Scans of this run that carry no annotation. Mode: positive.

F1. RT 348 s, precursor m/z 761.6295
data <- data.frame(mz = c(184.073, 311.259, 597.489, 703.577, 707.541, 738.525),
  int = c(391, 63, 714, 999, 77, 985))

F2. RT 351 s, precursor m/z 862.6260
data <- data.frame(mz = c(184.073, 520.508, 677.551, 806.570, 844.616),
  int = c(164, 121, 348, 999, 123))

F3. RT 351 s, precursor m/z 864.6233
data <- data.frame(mz = c(184.073, 264.268, 520.509, 651.539, 677.550, 679.559, 806.571, 844.617, 846.619, 862.566),
  int = c(87, 63, 233, 146, 764, 146, 999, 228, 51, 871))

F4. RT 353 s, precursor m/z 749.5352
data <- data.frame(mz = c(184.073, 577.518, 730.595, 744.553),
  int = c(404, 101, 937, 999))

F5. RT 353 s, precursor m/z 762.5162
data <- data.frame(mz = c(184.074, 577.518, 621.488, 730.591, 744.552, 749.591, 762.521),
  int = c(251, 715, 514, 866, 999, 63, 741))

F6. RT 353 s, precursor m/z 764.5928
data <- data.frame(mz = c(184.073, 577.519, 621.486, 623.503, 706.537, 730.593, 744.549, 762.521, 762.595),
  int = c(234, 224, 185, 219, 999, 160, 195, 219, 91))

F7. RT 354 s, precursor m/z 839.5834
data <- data.frame(mz = c(184.073, 647.505, 652.538, 653.542, 654.545, 697.519, 698.521, 788.526, 832.602),
  int = c(43, 69, 46, 43, 181, 68, 999, 63, 293))

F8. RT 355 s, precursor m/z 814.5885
data <- data.frame(mz = c(341.306, 342.310, 627.536, 628.540, 629.542, 673.520, 756.555, 776.578),
  int = c(42, 51, 187, 189, 999, 156, 73, 84))

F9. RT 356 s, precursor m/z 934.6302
data <- data.frame(mz = c(184.073, 651.543, 729.579, 856.590, 878.574, 906.603, 914.590, 934.626),
  int = c(109, 46, 106, 248, 149, 999, 247, 421))

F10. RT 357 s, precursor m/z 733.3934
data <- data.frame(mz = c(184.073, 185.075, 731.219),
  int = c(999, 211, 64))

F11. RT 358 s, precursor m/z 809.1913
data <- data.frame(mz = c(184.073, 185.076, 186.078, 597.485, 605.538, 733.558, 738.502, 794.569, 806.996),
  int = c(999, 332, 205, 191, 122, 597, 254, 417, 45))

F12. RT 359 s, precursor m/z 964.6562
data <- data.frame(mz = c(184.073, 207.998, 627.538, 651.541, 673.527, 812.543, 834.564, 858.533, 906.599),
  int = c(83, 49, 216, 43, 78, 118, 685, 999, 350))

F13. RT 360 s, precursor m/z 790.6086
data <- data.frame(mz = c(184.074, 369.354, 571.472, 603.533, 605.537, 649.510, 695.461, 732.556, 754.538),
  int = c(183, 57, 117, 208, 153, 166, 180, 959, 999))

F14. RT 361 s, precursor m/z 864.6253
data <- data.frame(mz = c(184.073, 645.489, 723.536, 769.480, 806.571, 828.556),
  int = c(114, 47, 165, 47, 999, 131))

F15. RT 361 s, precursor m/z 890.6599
data <- data.frame(mz = c(184.073, 723.539, 806.573, 807.572, 864.550),
  int = c(154, 235, 999, 126, 223))

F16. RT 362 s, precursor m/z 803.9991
data <- data.frame(mz = c(184.072, 220.173, 621.460),
  int = c(999, 64, 216))

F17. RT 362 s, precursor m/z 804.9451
data <- data.frame(mz = c(146.982, 184.073, 219.170, 326.988, 599.520, 621.476, 745.490, 782.556, 783.592, 784.587),
  int = c(65, 999, 117, 55, 56, 57, 168, 172, 208, 64))

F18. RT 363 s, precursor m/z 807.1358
data <- data.frame(mz = c(125.000, 184.073, 185.075, 805.002),
  int = c(74, 999, 194, 86))

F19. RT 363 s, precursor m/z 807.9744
data <- data.frame(mz = c(184.073, 185.076),
  int = c(999, 166))

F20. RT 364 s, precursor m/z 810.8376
data <- data.frame(mz = c(184.073, 185.076, 186.077, 625.519, 808.578),
  int = c(533, 214, 149, 42, 999))

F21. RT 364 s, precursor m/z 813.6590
data <- data.frame(mz = c(341.305, 342.308, 627.534, 628.537, 810.583),
  int = c(56, 51, 104, 999, 129))

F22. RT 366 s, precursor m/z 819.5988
data <- data.frame(mz = c(184.074, 627.537, 629.548, 630.553, 631.559, 673.525, 675.525, 732.554, 758.570, 761.577, 782.568, 783.575, 814.551, 816.552, 819.595),
  int = c(182, 363, 66, 164, 221, 49, 277, 151, 999, 70, 56, 76, 52, 812, 48))

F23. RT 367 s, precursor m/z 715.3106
data <- data.frame(mz = c(252.270, 264.268, 282.280, 502.499, 520.508, 538.520, 682.559, 683.481, 700.513, 700.575),
  int = c(59, 713, 58, 104, 474, 80, 999, 129, 77, 376))

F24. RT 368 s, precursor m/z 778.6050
data <- data.frame(mz = c(184.072, 623.502, 717.593, 720.549),
  int = c(147, 999, 240, 279))

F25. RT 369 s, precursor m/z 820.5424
data <- data.frame(mz = c(125.000, 184.073, 385.271, 782.568),
  int = c(45, 986, 117, 999))

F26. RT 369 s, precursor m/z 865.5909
data <- data.frame(mz = c(184.073, 385.271, 680.561, 723.535, 724.538, 764.525, 782.567, 807.572, 820.575),
  int = c(116, 107, 146, 65, 999, 52, 415, 219, 507))

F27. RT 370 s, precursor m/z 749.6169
data <- data.frame(mz = c(184.074, 720.558, 749.608),
  int = c(679, 999, 131))

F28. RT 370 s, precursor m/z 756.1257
data <- data.frame(mz = c(184.073, 720.555, 749.614),
  int = c(308, 999, 261))

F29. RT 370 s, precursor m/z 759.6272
data <- data.frame(mz = c(125.000, 184.073, 184.962, 185.075, 720.560, 757.152),
  int = c(67, 999, 51, 371, 82, 168))

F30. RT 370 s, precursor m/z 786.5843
data <- data.frame(mz = c(184.073, 185.076, 597.483, 623.501, 645.487, 721.476, 743.461, 759.575, 780.553),
  int = c(138, 43, 149, 42, 286, 180, 177, 368, 999))

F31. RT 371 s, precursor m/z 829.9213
data <- data.frame(mz = c(645.484, 743.464, 759.573, 780.551, 786.507),
  int = c(224, 110, 77, 211, 999))

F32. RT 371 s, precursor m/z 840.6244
data <- data.frame(mz = c(184.073, 655.557, 699.535, 782.570, 786.508),
  int = c(101, 88, 999, 806, 149))

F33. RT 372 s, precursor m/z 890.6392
data <- data.frame(mz = c(184.074, 671.501, 699.537, 782.566, 795.495, 832.586, 840.551, 854.570, 890.632),
  int = c(167, 60, 345, 205, 67, 999, 304, 482, 280))

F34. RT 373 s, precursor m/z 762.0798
data <- data.frame(mz = c(184.073, 185.077, 186.078, 623.503, 746.498, 746.570),
  int = c(308, 41, 42, 322, 73, 999))

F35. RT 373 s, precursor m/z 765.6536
data <- data.frame(mz = c(313.274, 580.539, 622.522, 623.504, 624.507, 625.552, 625.949, 626.144, 626.335, 626.522),
  int = c(41, 201, 43, 393, 999, 51, 69, 85, 51, 51))

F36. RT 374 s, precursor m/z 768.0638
data <- data.frame(mz = c(623.503, 624.508, 625.512, 626.512, 627.517, 766.531),
  int = c(109, 166, 999, 91, 91, 205))

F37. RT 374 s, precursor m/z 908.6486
data <- data.frame(mz = c(184.073, 723.534, 808.588, 905.724),
  int = c(999, 74, 572, 45))

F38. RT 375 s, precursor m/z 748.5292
data <- data.frame(mz = c(184.073, 313.276, 361.274, 388.262, 484.282, 599.506, 607.509, 740.527, 748.538),
  int = c(64, 107, 228, 147, 27, 663, 129, 145, 999))

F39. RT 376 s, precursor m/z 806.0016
data <- data.frame(mz = c(184.073, 649.520),
  int = c(109, 999))

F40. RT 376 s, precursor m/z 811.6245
data <- data.frame(mz = c(184.073, 185.076, 186.078, 649.521, 806.572, 809.007),
  int = c(820, 261, 181, 529, 999, 46))

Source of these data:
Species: Mus musculus
Sample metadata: genotype: Abca1/Abcg1 double knockout, cone specific; material: retinal tissue; time: 1 year old
Study: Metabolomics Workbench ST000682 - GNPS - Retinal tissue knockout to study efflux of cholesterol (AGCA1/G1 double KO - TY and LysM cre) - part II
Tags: Metabolomics Workbench, ST000682, MS analysis
